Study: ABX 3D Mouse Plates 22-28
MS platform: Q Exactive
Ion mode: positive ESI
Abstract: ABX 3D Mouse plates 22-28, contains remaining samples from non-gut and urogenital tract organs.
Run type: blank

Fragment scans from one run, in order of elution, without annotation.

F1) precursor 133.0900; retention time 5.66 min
59.931:4 62.930:6 64.928:100 89.002:69 89.060:31 90.001:12 98.008:26 110.060:5 117.960:13 123.964:87

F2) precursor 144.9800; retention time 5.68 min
62.929:19 80.939:1 103.956:13 121.966:100 122.970:1 131.962:1 144.982:6

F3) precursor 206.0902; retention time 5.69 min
58.066:21 115.964:100 116.053:6 133.975:15 163.098:5 164.118:6 165.114:7 165.991:6 184.002:14 206.091:22

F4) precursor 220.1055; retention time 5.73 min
59.061:13 156.969:45 161.108:18 177.114:21 178.134:25 220.107:100

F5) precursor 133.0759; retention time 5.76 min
62.929:9 64.928:100 89.002:2 89.060:3 92.050:2 105.954:9 110.060:6 122.970:5 123.964:88 133.076:24

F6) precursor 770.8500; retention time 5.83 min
61.088:2 90.977:54 122.011:3 158.964:64 226.952:100 294.939:3 362.925:20 430.916:4 686.089:2 735.542:3

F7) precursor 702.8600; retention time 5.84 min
56.920:3 64.936:3 90.977:52 158.964:64 184.074:50 187.897:4 226.930:4 226.952:100 362.926:16

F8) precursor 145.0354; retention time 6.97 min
55.935:3 62.929:14 84.960:10 97.008:6 103.956:16 104.009:5 118.967:9 121.966:89 122.019:100 126.955:6

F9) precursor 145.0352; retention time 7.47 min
62.930:4 84.960:13 97.008:7 103.956:3 104.009:5 118.967:2 121.966:23 122.019:100 126.956:4 145.036:3

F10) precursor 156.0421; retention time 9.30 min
72.937:28 74.097:15 90.948:9 113.964:38 114.948:5 115.964:14 130.063:11 131.974:14 132.959:5 156.042:100

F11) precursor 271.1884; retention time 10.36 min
84.960:42 174.900:33 192.911:42 193.863:7 223.923:7 230.248:8 247.872:11 248.902:13 254.247:25 271.188:100

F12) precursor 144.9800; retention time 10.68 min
62.929:20 103.956:15 120.965:1 121.966:100 122.971:1 131.962:1 144.982:5

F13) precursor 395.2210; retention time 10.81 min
116.972:28 158.995:34 170.995:27 173.011:53 174.990:59 177.006:42 189.006:65 313.167:53 331.178:100 349.188:28

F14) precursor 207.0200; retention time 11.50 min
115.964:100 116.972:4 133.975:22 142.975:2 156.991:5 165.991:7 184.001:11

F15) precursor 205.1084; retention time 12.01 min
115.964:100 116.972:4 133.975:20 138.980:1 142.975:1 156.991:6 165.991:8 184.002:10

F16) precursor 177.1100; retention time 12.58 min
88.021:24 135.056:25 135.066:34 136.087:100

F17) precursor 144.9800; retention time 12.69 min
62.929:19 103.956:15 120.965:2 121.966:100 122.970:1 131.962:1 144.982:5

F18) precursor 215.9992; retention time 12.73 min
87.977:100 88.082:4 165.828:4 173.989:35 174.102:4

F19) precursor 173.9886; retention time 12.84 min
81.918:13 118.967:49 132.081:100

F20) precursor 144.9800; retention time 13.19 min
62.930:20 103.956:15 120.965:1 121.966:100 122.971:1 131.962:1 144.982:5

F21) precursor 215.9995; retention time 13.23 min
87.977:100 173.989:30

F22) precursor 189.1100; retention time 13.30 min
58.055:14 58.067:16 106.904:33 148.087:100 172.087:84 173.083:18

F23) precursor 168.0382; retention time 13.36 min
86.941:14 104.952:8 109.076:6 117.960:100 118.968:45 125.082:21 125.091:14 126.078:7 127.968:7 135.970:22

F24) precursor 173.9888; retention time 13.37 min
118.968:28 132.081:100 133.076:15 159.105:16

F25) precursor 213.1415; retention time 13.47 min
74.076:5 88.976:5 129.048:9 142.846:4 143.929:5 145.043:28 195.131:12 197.111:6 213.142:100

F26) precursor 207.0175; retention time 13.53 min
58.066:3 84.946:3 115.964:100 116.972:2 133.975:24 156.991:2 165.113:3 165.990:6 166.097:3 184.001:15

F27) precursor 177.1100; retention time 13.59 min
96.068:5 103.119:5 104.967:5 134.865:5 135.092:9 136.087:29 137.095:7 160.087:6 177.114:100

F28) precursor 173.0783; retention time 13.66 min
56.024:1 76.886:1 87.977:2 118.967:1 132.081:2 173.079:100

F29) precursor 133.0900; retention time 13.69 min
62.930:5 64.928:100 89.002:86 89.060:40 90.001:11 98.007:28 105.954:13 110.060:6 117.960:11 123.964:89

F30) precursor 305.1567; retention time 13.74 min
59.940:2 60.006:2 87.977:12 91.054:4 93.120:2 139.896:2 167.994:8 305.157:100
